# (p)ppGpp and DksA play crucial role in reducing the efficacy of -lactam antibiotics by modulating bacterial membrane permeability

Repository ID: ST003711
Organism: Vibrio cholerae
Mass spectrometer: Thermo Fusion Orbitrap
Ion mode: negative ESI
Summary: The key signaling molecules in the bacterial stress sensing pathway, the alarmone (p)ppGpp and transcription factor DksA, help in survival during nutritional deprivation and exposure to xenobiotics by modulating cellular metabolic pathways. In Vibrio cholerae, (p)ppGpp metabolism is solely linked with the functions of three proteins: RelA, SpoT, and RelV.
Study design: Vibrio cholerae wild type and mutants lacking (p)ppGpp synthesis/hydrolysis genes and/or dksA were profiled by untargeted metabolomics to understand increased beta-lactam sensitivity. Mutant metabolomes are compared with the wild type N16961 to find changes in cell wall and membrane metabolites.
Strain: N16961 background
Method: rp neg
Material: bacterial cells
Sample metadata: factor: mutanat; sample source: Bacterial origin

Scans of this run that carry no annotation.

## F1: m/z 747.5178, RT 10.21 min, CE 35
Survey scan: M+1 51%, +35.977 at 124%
747.5149 0.81
283.2656 0.21
282.2518 0.19
281.2485 0.66
255.2347 0.25
255.2208 0.04
254.2206 0.35
253.2171 1.00
171.0062 0.05
152.9955 0.20
78.9587 0.07

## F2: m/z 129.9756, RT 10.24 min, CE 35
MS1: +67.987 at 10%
61.9881 1.00

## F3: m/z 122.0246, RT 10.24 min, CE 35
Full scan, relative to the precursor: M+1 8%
118.8664 0.27
95.1268 0.27
94.9414 0.26
94.0292 0.36
61.9879 1.00

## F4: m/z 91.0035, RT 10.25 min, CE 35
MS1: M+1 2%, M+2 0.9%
72.6976 0.88
68.3898 0.77
68.3240 0.74
66.3283 0.85
65.8819 0.81
60.6863 0.91
58.1806 1.00
53.5553 0.89

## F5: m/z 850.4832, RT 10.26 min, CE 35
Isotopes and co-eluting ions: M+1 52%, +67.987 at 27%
782.4944 0.12
714.5076 0.50
281.2485 0.44
253.2171 1.00

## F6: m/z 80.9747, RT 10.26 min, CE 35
74.9406 0.92
72.4910 0.99
60.0173 1.00
56.8267 0.95

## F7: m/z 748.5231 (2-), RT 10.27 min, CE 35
748.5192 1.00
704.1475 0.03
685.7268 0.03
662.4977 0.02
552.9863 0.02
516.4102 0.02
284.2664 0.06
283.2650 0.12
282.2518 0.27
281.2484 0.43
265.1489 0.02
256.2369 0.12
255.2344 0.20
254.2206 0.40
253.2170 0.53
152.9957 0.10
78.9586 0.04
61.9879 0.05

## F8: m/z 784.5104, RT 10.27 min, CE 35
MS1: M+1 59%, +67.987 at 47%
784.5114 0.05
716.5210 0.55
283.2647 0.31
282.2521 0.06
281.2484 0.21
255.2343 0.13
254.2204 0.23
253.2171 1.00
140.0113 0.04

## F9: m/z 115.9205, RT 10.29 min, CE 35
115.9203 0.76
100.5362 0.10
99.9255 1.00
82.6352 0.11
64.8993 0.10

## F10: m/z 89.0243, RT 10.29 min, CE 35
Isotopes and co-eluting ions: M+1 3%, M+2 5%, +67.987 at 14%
89.0241 1.00
71.0135 0.17
69.3632 0.14
67.1450 0.16
66.9053 0.13
56.8771 0.13
56.4836 0.12
50.4255 0.16

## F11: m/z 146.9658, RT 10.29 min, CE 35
61.9881 1.00

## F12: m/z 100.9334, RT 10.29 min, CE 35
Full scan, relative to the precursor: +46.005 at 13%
95.5840 0.91
79.4708 1.00
76.4333 0.83
68.3616 0.81
60.9959 0.74
50.4446 0.86

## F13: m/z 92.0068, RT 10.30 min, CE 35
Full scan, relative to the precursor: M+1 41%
73.7714 0.81
71.0053 0.85
51.0578 1.00

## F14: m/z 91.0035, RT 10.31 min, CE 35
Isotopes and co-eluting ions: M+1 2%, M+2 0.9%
80.1806 0.94
74.2517 1.00
58.6305 0.82

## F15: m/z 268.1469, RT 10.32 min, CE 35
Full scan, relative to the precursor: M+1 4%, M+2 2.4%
268.1457 0.56
98.9639 0.21
98.9556 1.00
96.9598 0.10

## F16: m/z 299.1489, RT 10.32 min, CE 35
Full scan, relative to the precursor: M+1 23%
299.1492 1.00
199.0229 0.05
186.0154 0.09
185.0165 0.10
185.0078 0.74
184.0152 0.19
183.0116 0.09

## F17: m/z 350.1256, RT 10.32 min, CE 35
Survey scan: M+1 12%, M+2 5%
265.1477 1.00
96.9598 0.45
61.9881 0.07

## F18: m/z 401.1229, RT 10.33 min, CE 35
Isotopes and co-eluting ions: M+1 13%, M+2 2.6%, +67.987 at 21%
266.1508 0.05
265.1477 1.00
96.9598 0.20

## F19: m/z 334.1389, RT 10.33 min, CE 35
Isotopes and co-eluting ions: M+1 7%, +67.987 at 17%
267.1425 0.09
266.1511 1.00
265.1474 0.35
96.9598 0.68
61.9879 0.05

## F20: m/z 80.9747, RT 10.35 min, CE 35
74.1983 0.82
68.9841 0.86
67.6108 0.96
55.4043 1.00
54.0966 0.96

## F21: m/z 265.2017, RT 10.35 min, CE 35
96.9599 1.00

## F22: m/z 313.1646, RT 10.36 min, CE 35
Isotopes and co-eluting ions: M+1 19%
313.1649 1.00
206.8762 0.05
186.0156 0.06
185.0165 0.11
185.0078 0.63
184.0154 0.16
183.0117 0.11
149.1187 0.05
51.0052 0.05
51.0033 0.04

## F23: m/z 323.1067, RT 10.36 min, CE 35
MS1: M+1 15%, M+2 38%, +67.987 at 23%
284.2464 0.06
282.9811 0.08
265.1479 1.00
224.8062 0.06
219.0043 0.11
216.9895 0.06
198.9990 0.16
192.9896 0.07
178.9920 0.16
178.1081 0.06
146.9615 0.06
106.9293 0.06
96.9598 0.37
87.1142 0.06
87.0073 0.07

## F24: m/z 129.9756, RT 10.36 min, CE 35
61.9881 1.00

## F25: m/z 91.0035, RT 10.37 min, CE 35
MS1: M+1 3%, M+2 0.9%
60.3476 1.00
55.2140 0.98

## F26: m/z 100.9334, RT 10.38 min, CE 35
94.9941 0.98
84.8881 0.99
73.8412 1.00
65.8248 0.88
51.5163 0.86

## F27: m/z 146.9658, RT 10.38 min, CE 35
61.9881 1.00

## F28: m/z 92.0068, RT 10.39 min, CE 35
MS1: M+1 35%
87.2723 0.99
58.9156 0.84
55.2070 1.00
52.5375 0.82
50.5472 0.76
50.0816 0.81

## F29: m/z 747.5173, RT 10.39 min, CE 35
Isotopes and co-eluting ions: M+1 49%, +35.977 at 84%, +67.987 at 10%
747.5143 0.89
283.2664 0.18
282.2520 0.21
281.2485 0.82
255.2344 0.36
254.2206 0.43
253.2172 1.00
171.0060 0.06
152.9955 0.21
78.9588 0.06

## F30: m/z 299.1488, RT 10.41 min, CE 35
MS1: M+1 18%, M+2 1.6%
299.1492 1.00
186.0160 0.05
185.0168 0.11
185.0078 0.66
184.0153 0.17
183.0119 0.12

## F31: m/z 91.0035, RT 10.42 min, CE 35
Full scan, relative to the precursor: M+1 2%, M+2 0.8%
71.8870 1.00
66.4433 0.79
55.2594 0.69

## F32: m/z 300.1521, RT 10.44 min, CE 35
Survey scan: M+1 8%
300.1508 1.00
187.0176 0.06
186.0102 0.21
185.0161 0.04
185.0077 0.32
184.0148 0.04
183.0122 0.02
161.8921 0.02
148.0592 0.02
120.0119 0.02
102.9154 0.02

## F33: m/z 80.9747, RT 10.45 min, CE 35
76.1850 0.85
59.6691 1.00
59.4871 0.80
58.9535 0.97
55.2790 0.83
51.7780 0.86

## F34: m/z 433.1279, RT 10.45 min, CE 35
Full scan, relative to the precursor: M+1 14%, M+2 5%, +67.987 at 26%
365.1398 0.06
298.1565 0.08
297.1528 1.00

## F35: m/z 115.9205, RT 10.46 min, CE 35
115.9203 0.62
103.5947 0.07
99.9255 1.00
74.3660 0.07
71.4174 0.07
67.1020 0.06
58.3238 0.06
57.3623 0.07
54.5204 0.07
50.6736 0.06
50.3125 0.06

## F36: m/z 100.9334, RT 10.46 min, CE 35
70.8528 1.00
63.0870 0.99

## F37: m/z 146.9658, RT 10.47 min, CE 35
61.9881 1.00

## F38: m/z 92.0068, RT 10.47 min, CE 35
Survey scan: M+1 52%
61.6220 1.00
54.9996 0.86
52.3693 0.89
51.8164 0.89

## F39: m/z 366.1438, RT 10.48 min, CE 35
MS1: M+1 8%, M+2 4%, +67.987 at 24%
298.1561 1.00
297.1526 0.24
183.0118 0.08

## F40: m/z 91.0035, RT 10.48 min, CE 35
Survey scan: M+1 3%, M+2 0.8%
83.7037 0.86
81.8944 1.00
72.9338 0.99
71.0609 0.92
66.8728 0.93
62.3282 0.91

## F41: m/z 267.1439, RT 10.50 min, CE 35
267.1415 0.76
223.2064 0.69
195.8292 0.07
100.9333 0.07
98.9638 0.26
98.9556 1.00
96.9598 0.45
59.9681 0.07
50.0512 0.08

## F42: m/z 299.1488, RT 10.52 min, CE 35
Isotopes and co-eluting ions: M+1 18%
299.1497 1.00
237.2229 0.03
186.0156 0.15
185.0077 0.59
184.0149 0.12
183.0117 0.08

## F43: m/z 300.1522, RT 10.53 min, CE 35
300.1507 1.00
252.0201 0.06
195.1448 0.05
187.9415 0.08
187.0186 0.07
186.0110 0.13
185.0155 0.06
185.0077 0.32
164.9267 0.06
156.9905 0.06
122.1293 0.06
108.8540 0.06
105.1269 0.06
51.9380 0.06

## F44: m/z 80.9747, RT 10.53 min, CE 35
66.4576 0.92
59.8883 0.94
58.9073 1.00

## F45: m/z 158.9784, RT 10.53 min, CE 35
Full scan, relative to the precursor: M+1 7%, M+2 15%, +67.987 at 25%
143.9543 0.06
130.9833 0.55
102.9885 1.00
74.0929 0.06
68.9954 0.14
60.0843 0.06

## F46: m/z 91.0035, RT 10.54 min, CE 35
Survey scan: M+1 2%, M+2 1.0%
76.4663 1.00
73.4261 0.98
71.0265 0.90
64.9800 0.92
61.8187 0.90
59.8411 0.96
58.2097 0.98
51.2870 0.86

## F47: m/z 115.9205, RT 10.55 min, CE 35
115.9205 0.76
99.9255 1.00
89.0424 0.06
66.0240 0.07

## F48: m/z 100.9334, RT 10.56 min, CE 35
88.6407 1.00
80.5496 0.89
79.6756 0.89
65.0518 0.94
57.2570 0.86
52.2003 0.85

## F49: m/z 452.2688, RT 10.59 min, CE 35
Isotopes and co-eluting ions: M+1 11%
452.2708 0.17
255.2227 0.90
254.2206 1.00
253.2171 0.82
78.9586 0.05

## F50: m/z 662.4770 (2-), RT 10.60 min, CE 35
662.4764 0.51
255.2327 0.42
227.2014 1.00

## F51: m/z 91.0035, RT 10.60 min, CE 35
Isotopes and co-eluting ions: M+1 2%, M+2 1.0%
60.6598 1.00
58.3326 0.78
58.2461 0.79
54.7806 0.82

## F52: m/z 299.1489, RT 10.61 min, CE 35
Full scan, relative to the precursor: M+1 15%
299.1493 1.00
186.0161 0.16
185.0168 0.09
185.0078 0.59
184.0150 0.16
183.0116 0.08
105.0769 0.03
90.0860 0.03
56.0782 0.03

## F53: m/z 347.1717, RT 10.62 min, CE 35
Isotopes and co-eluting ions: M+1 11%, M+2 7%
301.1662 1.00
124.9080 0.25
63.0939 0.20
50.0466 0.20

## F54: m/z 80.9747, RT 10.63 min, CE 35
78.5553 1.00
76.2546 0.88
64.9182 0.93
61.4908 0.95
56.8818 0.92
50.8727 0.97

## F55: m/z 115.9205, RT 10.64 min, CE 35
115.9204 0.64
102.5947 0.05
99.9255 1.00
81.0853 0.05
74.6694 0.04
71.8411 0.04
65.5423 0.05
56.6068 0.05
52.3833 0.05
52.2850 0.05

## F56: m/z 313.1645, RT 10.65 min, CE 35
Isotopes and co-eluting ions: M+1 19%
313.1650 1.00
199.0232 0.03
186.0152 0.05
185.0167 0.10
185.0078 0.54
184.0151 0.14
183.0119 0.11

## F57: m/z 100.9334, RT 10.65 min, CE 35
96.0583 0.74
82.3805 0.86
79.0514 0.80
78.2708 0.78
77.6195 1.00
77.3780 0.78
76.7427 0.78
70.3285 0.83
59.7988 0.82
53.5148 0.85
52.3495 0.78
50.0259 0.73

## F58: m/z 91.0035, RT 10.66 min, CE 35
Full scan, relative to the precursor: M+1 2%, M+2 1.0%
87.0611 0.80
82.9055 0.69
80.9497 1.00
77.0909 0.81
69.9567 0.69
68.0013 0.69
67.8911 0.68
64.9080 0.77
63.0029 0.87
61.9466 0.89
61.0519 0.77
61.0170 0.80
60.9218 0.70
58.0678 0.76
56.9899 0.76
56.0814 0.97
52.9342 0.76
51.9592 0.66
51.0231 0.76

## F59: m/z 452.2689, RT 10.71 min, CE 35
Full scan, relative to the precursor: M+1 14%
452.2696 0.54
409.7882 0.07
306.9799 0.07
255.2222 0.76
254.2205 1.00
253.2170 0.77
196.0375 0.12
195.8107 0.07
171.8849 0.06
159.8435 0.06
78.9586 0.17
72.9485 0.06
66.8923 0.07

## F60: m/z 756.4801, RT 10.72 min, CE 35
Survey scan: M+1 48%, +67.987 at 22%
688.4918 0.47
281.2482 0.06
255.2330 0.34
253.2171 1.00
